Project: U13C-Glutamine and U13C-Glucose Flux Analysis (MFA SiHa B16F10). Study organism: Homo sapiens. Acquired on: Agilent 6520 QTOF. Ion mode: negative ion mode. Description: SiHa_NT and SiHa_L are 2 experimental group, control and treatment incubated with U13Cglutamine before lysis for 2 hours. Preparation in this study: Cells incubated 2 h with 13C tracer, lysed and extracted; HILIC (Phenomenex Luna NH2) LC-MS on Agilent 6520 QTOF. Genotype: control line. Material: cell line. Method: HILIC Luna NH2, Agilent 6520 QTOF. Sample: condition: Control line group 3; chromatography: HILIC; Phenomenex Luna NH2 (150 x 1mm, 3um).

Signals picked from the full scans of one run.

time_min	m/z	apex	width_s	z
10.35	272.008	1.2e3	7	-
10.35	235.178	1.0e3	9	-
10.36	217.080	1.6e3	7	-
10.36	192.068	1.4e3	13	-
10.36	391.108	1.1e3	26	-
10.38	143.107	1.3e3	80	-
10.38	302.000	1.2e3	23	-
10.38	235.182	1.1e3	25	-
10.40	287.644	1.7e3	18	-
10.40	137.034	1.5e3	46	-
10.40	217.076	1.3e3	8	-
10.41	140.012	2.1e3	25	-
10.41	347.090	1.2e3	40	-
10.41	152.997	1.0e3	17	-
10.43	193.054	2.8e3	60	-
10.43	325.029	2.0e3	41	-
10.43	286.908	1.1e3	7	-
10.43	223.050	1.0e3	10	-
10.45	288.134	1.0e3	13	-
10.46	254.957	1.3e3	11	-
10.50	292.893	1.4e3	17	-
10.51	173.054	1.6e3	20	-
10.51	263.005	9.9e2	16	-
10.53	210.928	2.2e3	33	-
10.55	195.043	3.2e3	18	-
10.55	236.055	1.3e3	13	-
10.55	72.046	1.1e3	8	-
10.56	74.025	2.5e3	22	-
10.56	280.135	2.5e3	17	-
10.56	203.068	1.1e3	17	-
10.58	274.051	2.2e3	52	-
10.58	192.028	1.2e3	10	-
10.58	276.051	1.1e3	8	-
10.60	116.035	3.1e3	18	-
10.60	116.070	1.6e3	30	-
10.60	192.066	1.4e3	9	-
10.61	442.137	1.3e3	14	-
10.61	211.073	1.3e3	13	-
10.63	768.552	2.9e3	158	1
10.63	171.136	1.0e3	9	-
10.65	288.067	1.5e3	23	-
10.65	203.065	1.4e3	7	-
10.66	292.889	1.7e3	7	-
10.66	331.102	1.3e3	15	-
10.66	279.038	1.3e3	12	-
10.68	272.116	2.3e3	13	-
10.68	233.923	1.1e3	41	-
10.70	174.060	1.6e3	53	-
10.71	275.106	1.7e3	72	-
10.71	233.046	1.7e3	19	-
10.73	286.911	1.8e3	25	-
10.73	120.038	1.3e3	24	-
10.73	389.117	9.9e2	6	-
10.73	465.162	9.8e2	8	-
10.78	289.064	2.1e3	14	-
10.80	187.072	2.5e3	27	-
10.80	331.267	1.3e3	69	-
10.80	235.179	1.1e3	16	-
10.81	174.955	2.5e3	64	-
10.81	254.906	1.6e3	32	-
10.83	155.946	1.9e3	52	-
10.83	316.880	1.2e3	17	-
10.85	156.954	2.4e3	9	-
10.85	292.892	1.7e3	32	-
10.85	138.941	1.4e3	30	-
10.85	98.952	1.4e3	31	-
10.85	152.938	1.1e3	24	-
10.85	291.101	1.1e3	31	-
10.86	156.951	2.8e3	24	-
10.86	276.939	2.2e3	6	-
10.86	176.928	1.9e3	29	-
10.86	274.125	1.2e3	12	-
10.88	134.973	1.6e3	19	-
10.88	233.042	1.4e3	20	-
10.88	352.861	1.4e3	29	-
10.88	236.064	1.3e3	24	-
10.88	314.922	1.2e3	6	-
10.88	253.020	1.1e3	28	-
10.88	192.069	9.9e2	15	-
10.90	146.041	2.5e3	5	-
10.90	228.931	1.6e3	19	-
10.90	196.070	1.1e3	25	-
10.91	294.901	2.1e3	20	-
10.91	216.922	1.2e3	10	-
10.91	211.075	1.1e3	6	-
10.93	122.967	1.6e3	20	-
10.93	289.068	1.5e3	21	-
10.93	180.951	1.1e3	7	-
10.95	336.905	2.0e3	18	-
10.95	272.115	1.3e3	8	-
10.95	400.869	1.1e3	15	-
10.96	418.911	1.5e3	11	-
10.96	436.867	1.3e3	32	-
10.96	334.896	1.2e3	17	-
10.98	222.932	1.2e3	39	-
11.00	180.955	1.2e3	31	-
11.03	227.201	1.2e3	55	-
11.05	274.126	2.3e3	17	-
11.05	164.976	1.2e3	30	-
11.06	196.073	1.2e3	7	-
11.06	310.929	1.2e3	16	-
11.06	286.908	1.1e3	15	-
11.08	143.023	1.4e3	9	-
11.08	258.928	1.0e3	9	-
11.10	465.172	1.1e3	17	-
11.10	143.107	1.0e3	69	-
11.11	136.034	1.4e3	21	-
11.13	330.992	1.5e3	9	-
11.13	442.136	1.4e3	18	-
11.13	339.046	1.2e3	37	-
11.15	464.905	1.1e3	25	-
11.16	386.937	1.3e3	12	-
11.16	442.132	1.2e3	20	-
11.16	304.938	1.2e3	41	-
11.18	257.047	2.3e3	36	-
11.18	314.957	1.3e3	22	-
11.18	258.049	1.3e3	33	-
11.18	178.981	1.1e3	26	-
11.20	221.053	1.9e3	15	-
11.20	443.130	1.8e3	30	1
11.20	462.925	1.8e3	53	-
11.20	418.910	1.7e3	16	-
11.20	392.938	1.0e3	16	-
11.20	247.986	1.0e3	31	-
11.23	336.959	1.6e3	35	-
11.26	500.898	1.1e3	12	-
11.28	468.937	1.3e3	19	-
11.28	682.820	9.7e2	19	-
11.30	465.170	1.6e3	9	-
11.30	446.959	1.2e3	11	-
11.30	120.035	1.2e3	29	-
11.30	706.833	1.1e3	7	-
11.30	1041.040	1.1e3	52	-
11.30	402.992	1.0e3	28	-
11.33	171.137	1.2e3	28	-
11.33	582.877	1.1e3	11	-
11.33	568.882	9.9e2	12	-
11.35	710.884	1.8e3	15	-
11.36	411.989	2.9e3	78	-
11.36	626.899	1.7e3	7	-
11.36	500.911	1.1e3	15	-
11.36	608.978	1.1e3	8	-
11.40	330.996	1.8e3	93	-
11.40	289.065	1.3e3	49	-
11.41	604.928	2.2e3	20	-
11.41	307.027	1.1e3	52	-
11.43	478.971	1.5e3	48	-
11.43	622.861	1.2e3	18	-
11.43	664.867	1.2e3	28	-
11.43	442.137	9.8e2	8	-
11.45	874.884	1.3e3	16	-
11.46	451.160	1.7e3	59	-
11.46	705.975	1.6e3	6	1
11.46	165.042	1.4e3	15	-
11.48	373.010	1.9e3	56	-
11.48	389.030	1.2e3	69	-
11.48	764.826	9.7e2	51	-
11.50	224.022	1.7e3	35	-
11.51	710.892	2.2e3	49	-
11.51	792.891	1.8e3	19	-
11.51	608.980	1.4e3	9	-
11.51	632.937	1.3e3	6	-
11.51	446.957	1.2e3	10	-
11.51	630.938	1.1e3	13	-
11.51	652.872	1.1e3	19	-
11.51	766.814	1.0e3	32	-
11.53	599.232	1.7e3	61	1
11.53	386.942	1.7e3	36	-
11.53	336.961	1.6e3	17	-
11.53	762.942	1.2e3	18	-
11.55	285.100	3.2e3	92	-
11.55	526.976	2.2e3	61	-
11.55	774.961	1.2e3	25	-
11.55	657.995	1.1e3	31	-
11.55	608.971	1.0e3	10	-
11.55	389.308	1.0e3	61	-
11.56	604.937	2.4e3	14	-
11.56	544.922	2.3e3	25	-
11.56	680.951	2.1e3	61	-
11.56	428.020	1.6e3	71	-
11.56	518.961	1.2e3	42	-
11.56	533.983	1.1e3	57	-
11.56	510.027	1.0e3	11	-
11.58	272.102	1.2e3	20	-
11.58	441.940	1.1e3	27	-
11.58	387.203	1.0e3	26	-
11.60	412.997	1.7e3	67	-
11.60	704.862	1.2e3	22	-
11.60	820.986	1.1e3	14	-
11.61	346.018	2.3e3	83	1
11.61	586.996	2.1e3	55	-
11.61	406.158	2.1e3	59	-
11.61	792.898	1.8e3	5	1
11.61	402.995	1.5e3	33	-
11.61	622.872	1.0e3	11	-
11.61	247.983	1.0e3	8	-
11.63	465.175	2.4e3	53	-
11.63	146.028	2.0e3	65	-
11.63	575.994	2.0e3	53	-
11.63	291.008	1.6e3	38	-
